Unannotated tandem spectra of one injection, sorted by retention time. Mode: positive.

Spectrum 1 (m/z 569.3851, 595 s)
Mass	Relative
569.3832	100
283.2796	16
311.3120	14
310.3101	8
282.2791	7
566.3300	6
184.8906	5

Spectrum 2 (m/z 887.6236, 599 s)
Mass	Relative
887.6210	100
282.2903	2
757.5262	2
307.2622	1
884.6725	1
732.5182	1
883.6594	1

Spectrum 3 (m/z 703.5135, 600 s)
Mass	Relative
703.5126	100
700.4930	35
670.4804	24
701.4904	10
671.4822	9
355.0697	9
414.3041	7
555.4689	5
669.4801	4
428.2584	4
223.0635	4
339.2725	4
142.9424	3
429.0938	3

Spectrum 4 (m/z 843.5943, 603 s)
Mass	Relative
843.5946	100
677.5089	27
678.5145	13
397.2718	8
269.2456	4
675.4884	3
699.4898	3
308.2677	3
679.5199	3
307.2646	3
700.4904	2
841.5793	2
303.2252	2
840.6716	1

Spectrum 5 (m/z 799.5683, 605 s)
Mass	Relative
799.5689	100
739.5014	2
681.4771	1
739.5836	1
738.5007	1
307.2633	1
269.2478	1
308.2659	1
797.4558	1
781.4100	1
682.4721	1
770.1872	1

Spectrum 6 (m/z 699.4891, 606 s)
Mass	Relative
699.4876	100
414.3000	73
669.4763	63
427.2523	24
419.2546	21
339.2681	21
670.4886	17
415.3025	16
201.1632	15
471.3408	13
158.0825	13
287.2003	13
109.1035	9
457.2684	9

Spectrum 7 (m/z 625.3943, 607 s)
Mass	Relative
622.0284	100
625.3925	48
623.0300	27
540.0056	14
477.9907	6
393.9712	4
558.0169	4
475.9916	3
455.9847	3
541.0115	3
413.9765	2

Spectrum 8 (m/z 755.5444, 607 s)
Mass	Relative
755.5430	100
699.4894	4
700.4924	3
307.2665	1
308.2654	1
419.2544	1
471.3535	1
233.1909	1
717.5118	1
269.2476	1
669.4783	1
753.5298	1
133.0863	1
628.4326	1

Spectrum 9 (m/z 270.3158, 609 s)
Mass	Relative
270.3177	100
186.2228	28
184.2032	7
254.2523	5

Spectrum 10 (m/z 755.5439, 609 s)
Mass	Relative
755.5460	100
699.4903	10
476.2684	4
700.4819	3
269.2530	2
177.1108	2
669.4612	2

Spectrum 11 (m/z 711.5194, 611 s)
Mass	Relative
711.5195	100
414.3039	13
345.2407	4
627.4890	4
415.3036	4
339.2676	4
635.4995	2
708.1692	2
628.5014	2
709.1592	2
215.1810	2
454.2881	2
321.2572	2
211.1507	2

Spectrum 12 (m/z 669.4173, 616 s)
Mass	Relative
669.4188	100
667.4915	29
322.2726	2
265.2538	2
145.0603	2
629.3701	2
294.2863	1
308.2636	1
413.3084	1
106.0485	1
247.2420	1
428.3192	1
628.4988	1
280.2632	1

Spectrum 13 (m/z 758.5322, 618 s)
Mass	Relative
758.5298	100
476.2751	15
590.5119	2
699.4884	2
477.2845	2
755.5333	2
755.5036	2
754.9698	1
478.2821	1
701.5146	1
645.5524	1

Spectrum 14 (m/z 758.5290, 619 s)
Mass	Relative
758.5299	100
699.5027	14
476.2737	14
700.4973	6
477.2845	6
755.4989	4
701.5055	3
756.5446	3
754.9945	3

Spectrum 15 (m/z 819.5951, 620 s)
Mass	Relative
819.5958	100
816.5984	3
758.5333	3
759.5342	3
699.4920	2
283.2645	2
817.6182	2
284.2683	2
700.4949	1
677.5105	1
815.6052	1
760.5451	1
816.4795	1
277.2197	1

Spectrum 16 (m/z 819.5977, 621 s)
Mass	Relative
819.5936	100
699.4918	9
700.5034	9
758.5247	5
816.6041	5
759.5325	4
283.2646	3
677.5025	3
817.6151	2
678.5109	2
162.9095	2
815.5970	2
817.4730	2
817.4085	2

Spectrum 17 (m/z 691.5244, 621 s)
Mass	Relative
691.5214	100
414.2962	21
339.2663	15
161.1320	9
321.2614	8
215.1785	7
625.3973	6
689.9395	5
435.2897	5
604.4974	5
689.7144	5
637.4849	5
107.0858	5
689.4410	4

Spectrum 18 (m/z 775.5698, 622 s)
Mass	Relative
775.5692	100
772.5703	3
773.0425	2
773.5677	1
284.2672	1
714.5090	1
355.0707	1
283.2644	1
299.0656	1
771.5829	1
772.7651	1

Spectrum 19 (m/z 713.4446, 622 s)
Mass	Relative
713.4454	100
414.2994	12
339.2719	3
415.2996	3
229.1617	2
711.4681	2
459.2708	2
711.8123	2
683.4952	1
711.5353	1
321.2563	1
458.2681	1
710.1716	1
711.1712	1

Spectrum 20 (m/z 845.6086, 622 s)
Mass	Relative
845.6110	100
677.5123	3
678.5136	2
681.5410	2
679.5222	2
309.2779	1
787.6100	1
310.2834	1
323.2641	1
682.5453	1
355.0742	1
311.2865	1

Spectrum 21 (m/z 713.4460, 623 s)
Mass	Relative
713.4452	100
419.2542	14
675.4913	5
653.5165	4
414.2972	3
420.2637	3
654.5106	2
676.4989	2
683.5004	2
458.2658	1
80.9486	1
339.2689	1
421.2532	1
711.4489	1

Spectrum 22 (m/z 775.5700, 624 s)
Mass	Relative
775.5703	100
772.5439	6
773.0367	5
637.4769	4
773.5626	4
774.0369	3
309.2794	2
773.4399	2
355.0782	2
675.4840	2
704.5421	1
719.4540	1
714.5004	1
341.0139	1

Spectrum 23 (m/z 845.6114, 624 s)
Mass	Relative
845.6094	100
677.5082	4
681.5582	3
679.5364	3
678.5121	2
355.0713	2
682.5483	2
841.9042	2
309.2840	2
310.2924	2
323.2510	1
397.2780	1
187.0385	1
842.6495	1

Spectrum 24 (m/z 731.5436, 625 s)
Mass	Relative
731.5433	100
419.2549	2
728.5496	2
699.4889	1
729.5690	1
420.2580	1
729.4212	1
285.2700	1

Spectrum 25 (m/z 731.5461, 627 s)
Mass	Relative
731.5418	100
419.2553	9
661.5365	7
728.5576	5
679.5292	5
729.5853	4
728.9824	4
729.4193	4
309.2818	4
728.7328	3
699.4957	3
397.2731	3
701.5067	3
604.5256	2

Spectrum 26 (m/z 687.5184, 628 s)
Mass	Relative
687.5177	100
685.4100	1
684.5226	1
685.5479	1
449.2892	1

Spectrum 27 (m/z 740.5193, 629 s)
Mass	Relative
740.5199	100
460.2802	22
419.2523	18
701.5109	12
679.5272	6
702.5150	6
461.2825	5
420.2527	4
737.5523	4
699.4933	3
680.5300	3
700.4993	3
737.4669	2
397.2745	2

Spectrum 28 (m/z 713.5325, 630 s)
Mass	Relative
713.5326	100
675.4793	1
309.2710	1

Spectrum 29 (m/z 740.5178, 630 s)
Mass	Relative
740.5200	100
419.2542	28
460.2811	17
701.5043	17
702.5167	9
699.4924	7
738.5609	7
397.2680	6
679.5215	6
461.2825	6
420.2597	5
680.5312	4
703.5067	4
700.4925	4

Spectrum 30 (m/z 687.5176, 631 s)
Mass	Relative
687.5161	100
685.3973	10
684.5320	9
685.4388	8
685.5563	8
309.2773	6
80.9481	4
449.2994	3
371.1632	3
684.6486	3

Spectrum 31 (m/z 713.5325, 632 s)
Mass	Relative
713.5328	100
419.2560	1
711.4056	1
309.2572	1
355.2675	1

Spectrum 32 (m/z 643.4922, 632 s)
Mass	Relative
643.4908	100
605.4487	4
325.2109	2
641.3632	1
323.1987	1
237.0786	1
358.2792	1
606.4559	1
531.3605	1
357.2829	1
583.4746	1
607.4659	1
405.2653	1
641.5313	1

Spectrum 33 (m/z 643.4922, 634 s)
Mass	Relative
643.4904	100
605.4476	9
641.5289	6
323.1969	4
640.5051	4
405.2571	3
641.3742	3
583.4710	3
327.2312	3
325.2113	3
606.4545	3
358.2845	2
271.1541	2

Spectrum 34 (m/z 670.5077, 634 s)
Mass	Relative
670.5094	100
667.7816	2
668.1255	2
557.3832	1

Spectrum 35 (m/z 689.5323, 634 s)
Mass	Relative
689.5319	100
686.7985	6
449.2879	5
687.4658	5
560.5071	4
618.4554	4
687.1368	4
687.5145	3
686.4031	2
328.2254	2
89.0608	2
686.4772	2
309.2753	2

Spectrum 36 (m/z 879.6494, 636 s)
Mass	Relative
879.6562	100
713.4428	3

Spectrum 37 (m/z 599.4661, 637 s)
Mass	Relative
599.4633	100
314.2195	13
313.2162	12
597.3336	7
361.2350	4
201.0913	4
597.5131	4
158.9642	3
243.1429	2

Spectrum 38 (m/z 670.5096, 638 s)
Mass	Relative
670.5098	100
349.2126	44
631.4706	23
632.4667	15
327.2303	14
350.2130	9
667.7979	6
667.5317	5
80.9487	4
633.4801	4
610.4928	3
370.1773	3

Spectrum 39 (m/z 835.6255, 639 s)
Mass	Relative
835.6280	100
669.4283	3
757.4815	2
80.9478	2
832.5588	2
216.9201	2

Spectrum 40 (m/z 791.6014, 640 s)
Mass	Relative
791.6006	100
537.3474	2
538.3441	1

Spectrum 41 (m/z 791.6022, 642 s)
Mass	Relative
791.6021	100
721.5806	3
713.4445	3
723.5815	2
625.3966	1
187.0365	1
226.9518	1
722.5799	1
788.5151	1
715.4506	1

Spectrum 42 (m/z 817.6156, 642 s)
Mass	Relative
817.6160	100
760.5511	2
757.4925	1
537.3406	1
761.5527	1
639.5005	1
814.2106	1
758.4979	1
641.5039	1

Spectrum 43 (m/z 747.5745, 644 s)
Mass	Relative
747.5748	100
493.3217	2
745.4776	1
701.5024	1

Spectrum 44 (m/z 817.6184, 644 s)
Mass	Relative
817.6147	100
813.8832	3
760.5431	3
639.4944	2
814.5459	2

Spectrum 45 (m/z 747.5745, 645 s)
Mass	Relative
747.5745	100
701.5092	6
702.5155	3
493.3206	2
669.4197	1
278.2188	1
555.4338	1
744.5492	1
613.4887	1
703.5195	1
708.4826	1

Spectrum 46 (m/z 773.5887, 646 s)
Mass	Relative
773.5900	100
493.3161	2
639.4940	1
702.5190	1
713.4434	1
355.0675	1
640.4879	1

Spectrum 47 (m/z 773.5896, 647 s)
Mass	Relative
773.5898	100
702.5237	6
493.3152	4
355.0714	3
703.5085	2
713.4420	2
581.4576	2
639.4919	2
371.0999	1
771.5022	1
771.5795	1
735.4462	1
714.4436	1
184.8892	1

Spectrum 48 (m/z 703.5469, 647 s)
Mass	Relative
703.5477	100
701.5092	8
449.2888	4
419.2558	3
639.4968	1
450.2925	1
327.2254	1
420.2580	1
355.0696	1
649.5950	1

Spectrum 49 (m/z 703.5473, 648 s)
Mass	Relative
703.5484	100
701.5088	12
449.2889	4
419.2561	4
450.2887	1
355.0659	1
420.2585	1
356.0691	1
581.4466	1
639.4999	1

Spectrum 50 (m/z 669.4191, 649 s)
Mass	Relative
669.4193	100
327.2314	1
299.1965	1
311.2964	1

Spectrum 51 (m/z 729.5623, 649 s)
Mass	Relative
729.5645	100
449.2871	3
685.4418	3
686.4386	3
675.4957	2
450.2986	1
559.4706	1
727.5448	1
670.4320	1
669.4144	1
419.2531	1
687.4353	1

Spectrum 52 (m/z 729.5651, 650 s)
Mass	Relative
729.5633	100
685.4362	9
686.4400	5
449.2892	4
675.4959	2
607.4617	1
676.4973	1
687.4448	1
727.5554	1
706.4775	1
327.2310	1
559.4665	1
726.6100	1
688.4523	1

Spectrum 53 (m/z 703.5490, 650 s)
Mass	Relative
703.5453	100
701.5105	35
419.2552	11
420.2628	4
355.0709	4
449.2884	4
581.4486	3
327.2282	3
299.1905	3
233.1915	2
640.4907	2
625.4006	2
401.2404	2
701.4164	2

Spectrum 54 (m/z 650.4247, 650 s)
Mass	Relative
370.1845	100
276.1058	36
371.1854	34
581.4532	27
343.1735	18
274.0902	17
650.4201	15
327.2279	15
299.1976	14
290.1227	12
582.4545	12
314.1206	11
288.1047	10
277.2169	7

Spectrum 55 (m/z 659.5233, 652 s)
Mass	Relative
659.5223	100
495.2658	14
551.3283	9
405.2615	8
607.3909	6
439.2080	5
496.2728	3
406.2653	2
608.3922	2
327.2323	1
552.3346	1
440.2055	1
588.5309	1
383.1415	1

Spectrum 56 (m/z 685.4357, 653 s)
Mass	Relative
685.4359	100
405.2605	1

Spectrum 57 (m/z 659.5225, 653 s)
Mass	Relative
659.5225	100
495.2674	28
551.3271	20
607.3923	9
405.2638	9
439.2044	9
496.2762	6
383.1436	4
552.3364	4
440.2101	3
406.2681	3
608.3974	2
588.5346	1
325.2133	1

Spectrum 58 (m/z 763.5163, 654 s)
Mass	Relative
101.0708	100
760.5767	13
761.5837	11
702.5173	8
701.5014	8
759.5719	4
98.0737	4
760.4974	4
102.0695	4
419.2479	3
679.5246	3
434.2600	3
703.5131	2

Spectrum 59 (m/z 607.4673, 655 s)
Mass	Relative
325.2119	100
327.2264	93
607.4662	88
326.2156	20
328.2307	19
370.1838	3
329.2373	3

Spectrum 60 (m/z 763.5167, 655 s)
Mass	Relative
101.0706	100
761.5900	32
760.5659	10
325.2167	10
761.4753	10
102.0764	9
701.5162	9
743.2462	9
607.4689	8
419.2534	6
702.5031	6
759.5965	6
760.4596	5

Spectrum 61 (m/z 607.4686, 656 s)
Mass	Relative
325.2117	100
327.2278	94
607.4660	68
326.2165	19
328.2303	17
605.4114	3
537.3430	2
569.4494	2
605.5178	2

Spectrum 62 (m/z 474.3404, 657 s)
Mass	Relative
474.3404	100
208.0435	14
209.0488	7
210.0576	3
471.3333	2

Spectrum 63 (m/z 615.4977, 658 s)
Mass	Relative
615.4962	100
361.2371	13
370.1823	4
362.2422	3
612.5128	2
581.4491	1
503.3672	1
325.2083	1
363.2415	1
276.1059	1
612.4081	1
89.0584	1
323.2583	1
158.9652	1

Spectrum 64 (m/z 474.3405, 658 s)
Mass	Relative
474.3409	100
208.0436	14
209.0499	7
471.3298	2

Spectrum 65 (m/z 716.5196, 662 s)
Mass	Relative
713.4443	100
716.5194	99
714.4480	50
460.2809	24
461.2847	6

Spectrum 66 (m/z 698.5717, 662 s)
Mass	Relative
416.3162	100
341.2838	50
323.2756	30
417.3224	29
342.2882	11
217.1943	7
76.0411	6
418.3288	6
186.1145	5
213.1649	5
324.2791	5
149.1299	5
158.0806	4
226.1423	4

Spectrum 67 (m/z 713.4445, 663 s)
Mass	Relative
713.4445	100
460.2823	8
642.5117	8
461.2802	2
641.5119	2
643.5178	2
711.2229	1
449.2881	1
711.4786	1
710.4694	1
710.2299	1
711.7084	1

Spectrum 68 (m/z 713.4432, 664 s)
Mass	Relative
713.4456	100
642.5109	7
460.2773	5
643.5211	3
461.2819	1
710.7281	1
710.4835	1
711.7141	1

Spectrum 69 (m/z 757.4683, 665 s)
Mass	Relative
757.4703	100
641.5148	7
755.5092	3
755.1911	2
642.5186	2
615.4850	2
754.2562	2
701.5185	2
472.2425	2
754.0141	2

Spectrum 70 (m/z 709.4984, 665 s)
Mass	Relative
641.5126	100
642.5148	75
707.1663	48
706.9859	24
233.1942	16
643.5267	16
707.5339	14
706.1584	13
177.1091	12
147.0801	11
706.5151	10

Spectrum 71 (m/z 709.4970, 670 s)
Mass	Relative
641.5131	100
642.5131	42
707.1664	14
643.5057	11
277.2162	5
90.9769	5
359.2611	4
337.2791	3

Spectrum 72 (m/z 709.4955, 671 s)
Mass	Relative
641.5137	100
642.5159	41
707.1618	28
625.3941	19
277.2185	12
706.4863	11
133.0845	11
89.0602	9
707.5156	9
707.6251	9
177.1112	9
209.1230	8
626.3945	7
303.2293	7

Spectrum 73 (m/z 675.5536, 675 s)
Mass	Relative
675.5530	100
393.2995	45
587.5005	24
588.5063	8
672.4154	7
394.3032	6
305.2440	5
621.5604	5
673.3965	4

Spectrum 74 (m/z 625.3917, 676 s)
Mass	Relative
625.3923	100
622.0286	47
370.1828	38
276.1059	12
623.0334	12
371.1868	8
343.1732	7
540.0066	6
274.0897	6
314.1206	5
288.1076	4
290.1224	4
477.9939	2
95.0868	2

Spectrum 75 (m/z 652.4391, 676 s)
Mass	Relative
370.1844	100
276.1064	33
371.1866	33
274.0903	16
652.4379	15
314.1211	13
343.1721	12
290.1224	10
288.1038	8
328.1382	6
264.1070	5
277.1078	5
250.0933	4
372.1792	4

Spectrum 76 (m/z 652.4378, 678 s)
Mass	Relative
370.1836	100
276.1049	29
371.1867	28
652.4382	20
274.0900	19
290.1203	12
343.1733	11
288.1055	10
314.1208	10
372.1826	6
277.1103	4
315.1252	4
250.0902	4
344.1769	3

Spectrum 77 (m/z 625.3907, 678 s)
Mass	Relative
625.3909	100
622.0270	51
370.1830	25
623.0289	14
540.0030	7
276.1047	7
371.1853	5
343.1733	4
274.0894	4
314.1202	3
477.9865	3
559.5145	3
290.1184	3
277.1117	2

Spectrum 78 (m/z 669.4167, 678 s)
Mass	Relative
669.4175	100
609.4813	2
327.2275	2
610.4924	1
226.9498	1
158.9624	1

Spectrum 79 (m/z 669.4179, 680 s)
Mass	Relative
669.4192	100
609.4836	7
327.2307	6
610.4901	2
328.2320	1
667.4009	1
226.9509	1

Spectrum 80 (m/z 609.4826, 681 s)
Mass	Relative
327.2276	100
609.4820	40
328.2319	21

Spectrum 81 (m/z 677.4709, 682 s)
Mass	Relative
609.4825	100
327.2280	90
610.4866	37
328.2319	16
674.4259	9
370.1872	7
611.4872	4
675.4225	4
185.0100	2
329.2232	2
561.4896	2

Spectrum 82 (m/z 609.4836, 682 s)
Mass	Relative
327.2279	100
609.4831	41
328.2308	20
329.2337	3

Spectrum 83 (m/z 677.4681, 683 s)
Mass	Relative
327.2281	100
609.4807	92
610.4847	40
328.2302	22
611.4886	9
185.0083	3
370.1864	2

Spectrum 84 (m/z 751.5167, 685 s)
Mass	Relative
751.5125	100
703.5204	15
327.2256	13
587.4962	11
583.4610	10
669.4109	10
704.5275	9
683.3915	6
277.2126	5
584.4595	5
419.2512	5
609.4852	5
705.5349	4
233.1886	4

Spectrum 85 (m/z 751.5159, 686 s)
Mass	Relative
751.5150	100
703.5261	29
704.5306	16
327.2307	12
587.4974	11
669.4174	8
233.1893	7
583.4706	6
419.2557	5
625.3875	5
609.4909	5
748.6882	4
713.4446	4
581.3614	4

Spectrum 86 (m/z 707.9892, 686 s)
Mass	Relative
707.9890	100
704.4769	23
705.5526	14
704.9802	12
625.3859	12
301.2115	10
133.0837	8
583.4750	7
327.2273	6
626.4006	6
705.4858	5
363.1540	5

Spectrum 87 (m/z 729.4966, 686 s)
Mass	Relative
729.5022	100
327.2279	14
685.4307	12
609.4835	8
686.4319	7
726.5025	6
727.5067	6
669.4071	5
625.3914	4
587.4923	4
581.3734	4

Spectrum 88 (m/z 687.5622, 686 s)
Mass	Relative
687.5521	100
685.4324	30
327.2317	9
685.9758	5
609.4619	5
133.0847	5

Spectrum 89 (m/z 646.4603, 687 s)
Mass	Relative
327.2275	100
609.4822	78
610.4860	27
328.2299	15
587.5012	7
611.4921	6
80.9474	4
583.4670	4
588.5103	4
323.2572	3
584.4711	3
301.2139	2
329.2367	2

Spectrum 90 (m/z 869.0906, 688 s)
Mass	Relative
869.0908	100
593.2747	17
594.2857	10
609.4826	5
592.2726	4
866.6190	4
713.4495	3

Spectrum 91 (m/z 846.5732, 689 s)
Mass	Relative
846.5725	100
609.4828	5
709.4123	4
757.4720	3
844.0905	3
681.5399	3
327.2290	3
827.8074	2
713.4368	2
758.4827	2
844.5970	2
844.3362	2
669.4239	2
843.0512	2

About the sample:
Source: Homo sapiens
Instrument: maXis
Preparation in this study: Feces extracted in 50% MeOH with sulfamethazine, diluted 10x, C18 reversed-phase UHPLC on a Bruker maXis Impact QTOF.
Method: C18 RP-UHPLC, Bruker maXis Impact
Extract: 50% methanol
Clinical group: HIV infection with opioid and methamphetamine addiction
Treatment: with buffer
Material: feces
Dataset: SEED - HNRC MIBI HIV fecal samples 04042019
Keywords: CMI, SEED, HIV, fecal, Human
Repository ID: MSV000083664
